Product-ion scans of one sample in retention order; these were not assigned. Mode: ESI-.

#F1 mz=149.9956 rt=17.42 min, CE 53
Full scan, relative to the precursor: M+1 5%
m/z 59.5173, Int. 81
m/z 62.1991, Int. 83
m/z 65.4061, Int. 76
m/z 84.8036, Int. 100
m/z 92.5965, Int. 96

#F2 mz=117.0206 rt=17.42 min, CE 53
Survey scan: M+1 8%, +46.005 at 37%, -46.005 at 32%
m/z 73.0298, Int. 100
m/z 91.9939, Int. 13
m/z 99.9269, Int. 24
m/z 117.0204, Int. 22

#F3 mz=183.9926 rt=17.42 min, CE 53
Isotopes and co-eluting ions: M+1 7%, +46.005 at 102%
m/z 65.0452, Int. 8
m/z 68.9959, Int. 100
m/z 69.9992, Int. 56
m/z 101.9622, Int. 9
m/z 112.9872, Int. 11
m/z 113.9902, Int. 20

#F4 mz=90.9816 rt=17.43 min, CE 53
m/z 50.4887, Int. 99
m/z 50.8941, Int. 78
m/z 52.4233, Int. 73
m/z 58.6949, Int. 76
m/z 58.6984, Int. 76
m/z 64.5938, Int. 93
m/z 75.4920, Int. 77
m/z 75.8966, Int. 78
m/z 86.0325, Int. 76
m/z 88.2347, Int. 100

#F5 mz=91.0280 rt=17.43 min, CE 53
m/z 61.4805, Int. 78
m/z 62.2739, Int. 100
m/z 62.6778, Int. 79
m/z 69.1661, Int. 84
m/z 73.6611, Int. 83
m/z 73.8791, Int. 85
m/z 84.2220, Int. 80
m/z 85.7367, Int. 83
m/z 86.5238, Int. 83

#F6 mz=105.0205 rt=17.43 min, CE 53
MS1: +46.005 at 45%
m/z 59.0137, Int. 100
m/z 75.9087, Int. 8

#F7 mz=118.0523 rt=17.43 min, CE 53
m/z 72.0094, Int. 58
m/z 74.0251, Int. 100
m/z 91.9905, Int. 100
m/z 93.9074, Int. 57

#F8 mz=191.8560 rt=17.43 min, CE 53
m/z 61.9884, Int. 100
m/z 91.9897, Int. 18
m/z 145.8632, Int. 34
m/z 163.8747, Int. 19
m/z 170.9105, Int. 12

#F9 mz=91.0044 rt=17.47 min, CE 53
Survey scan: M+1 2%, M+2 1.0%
m/z 53.7325, Int. 100

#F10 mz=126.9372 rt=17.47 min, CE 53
m/z 50.2829, Int. 8
m/z 66.1210, Int. 8
m/z 69.8239, Int. 10
m/z 70.2914, Int. 9
m/z 78.7092, Int. 9
m/z 80.6895, Int. 11
m/z 82.9466, Int. 100
m/z 85.9192, Int. 9
m/z 92.2322, Int. 9
m/z 101.2539, Int. 9

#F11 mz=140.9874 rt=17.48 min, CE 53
m/z 51.6723, Int. 78
m/z 54.5988, Int. 64
m/z 66.0522, Int. 100
m/z 66.6284, Int. 84
m/z 78.2549, Int. 76
m/z 127.1738, Int. 85

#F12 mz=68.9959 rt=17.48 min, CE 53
m/z 50.7395, Int. 87
m/z 64.0366, Int. 84
m/z 66.0362, Int. 100

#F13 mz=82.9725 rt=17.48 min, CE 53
m/z 61.2151, Int. 100
m/z 68.4036, Int. 89

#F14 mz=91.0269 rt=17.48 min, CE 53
m/z 52.1175, Int. 82
m/z 57.7937, Int. 100
m/z 60.5657, Int. 82
m/z 64.6753, Int. 91
m/z 66.2589, Int. 74
m/z 66.2688, Int. 85
m/z 67.7965, Int. 78
m/z 69.0234, Int. 78
m/z 76.0506, Int. 95

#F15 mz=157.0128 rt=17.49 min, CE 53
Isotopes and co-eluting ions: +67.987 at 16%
m/z 57.1807, Int. 49
m/z 63.4007, Int. 58
m/z 63.5820, Int. 55
m/z 64.2294, Int. 57
m/z 67.4778, Int. 58
m/z 89.0250, Int. 100
m/z 141.1053, Int. 55

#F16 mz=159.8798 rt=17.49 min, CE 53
m/z 61.9883, Int. 100
m/z 91.9900, Int. 19
m/z 94.0385, Int. 14
m/z 141.8693, Int. 18
m/z 159.8804, Int. 18

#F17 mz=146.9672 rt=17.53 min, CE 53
m/z 61.9883, Int. 100

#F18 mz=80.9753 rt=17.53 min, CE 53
m/z 59.5400, Int. 89
m/z 67.5116, Int. 99
m/z 71.3611, Int. 90
m/z 75.9217, Int. 100

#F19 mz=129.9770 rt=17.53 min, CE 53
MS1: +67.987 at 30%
m/z 57.0557, Int. 4
m/z 61.9884, Int. 100
m/z 76.9309, Int. 3
m/z 91.9892, Int. 3

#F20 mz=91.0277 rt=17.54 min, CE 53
m/z 67.4595, Int. 86
m/z 70.2875, Int. 79
m/z 76.5790, Int. 100

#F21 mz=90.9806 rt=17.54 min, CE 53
m/z 58.7661, Int. 92
m/z 60.2081, Int. 88
m/z 61.2345, Int. 76
m/z 69.6388, Int. 90
m/z 87.4938, Int. 76
m/z 89.4616, Int. 100

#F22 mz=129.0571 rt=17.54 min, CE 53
m/z 69.9471, Int. 13
m/z 75.9393, Int. 14
m/z 84.9438, Int. 100

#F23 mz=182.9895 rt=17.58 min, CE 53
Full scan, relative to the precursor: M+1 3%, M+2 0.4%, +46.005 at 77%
m/z 68.9958, Int. 100
m/z 112.9870, Int. 26

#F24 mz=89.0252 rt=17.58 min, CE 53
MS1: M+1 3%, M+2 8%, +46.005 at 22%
m/z 59.0140, Int. 2
m/z 65.8857, Int. 2
m/z 87.0097, Int. 3
m/z 89.0252, Int. 100

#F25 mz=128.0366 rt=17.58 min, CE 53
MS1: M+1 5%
m/z 51.9985, Int. 6
m/z 80.9874, Int. 7
m/z 118.8719, Int. 7
m/z 128.0367, Int. 100

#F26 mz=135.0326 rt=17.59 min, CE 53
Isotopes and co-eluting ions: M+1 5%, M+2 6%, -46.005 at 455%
m/z 65.0145, Int. 48
m/z 66.0097, Int. 23
m/z 89.0252, Int. 22
m/z 91.9923, Int. 8
m/z 92.0261, Int. 100
m/z 106.0301, Int. 9
m/z 135.0324, Int. 79

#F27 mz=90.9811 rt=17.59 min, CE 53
m/z 61.1348, Int. 93
m/z 61.3846, Int. 100

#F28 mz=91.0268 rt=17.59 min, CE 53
m/z 50.1826, Int. 94
m/z 54.4731, Int. 87
m/z 68.6848, Int. 100

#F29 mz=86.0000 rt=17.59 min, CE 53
m/z 63.0035, Int. 20
m/z 73.0668, Int. 22
m/z 79.1147, Int. 23
m/z 86.0002, Int. 100

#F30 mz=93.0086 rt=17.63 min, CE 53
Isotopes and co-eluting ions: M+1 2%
m/z 62.8945, Int. 79
m/z 62.8984, Int. 66
m/z 64.0318, Int. 100
m/z 65.0094, Int. 93
m/z 88.8638, Int. 87

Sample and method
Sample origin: Mus musculus
MS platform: Thermo Q Exactive Orbitrap
Dose: 3 µg per mouse
Time: 4 h after injection
Treatment: intracerebroventricular leptin
Material: duodenum intestinal content
This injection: treatment group: Leptin; chromatography: HILIC; Merck SeQuant ZIC-HILIC (150 x 2.1 mm, 5 µm)
Project: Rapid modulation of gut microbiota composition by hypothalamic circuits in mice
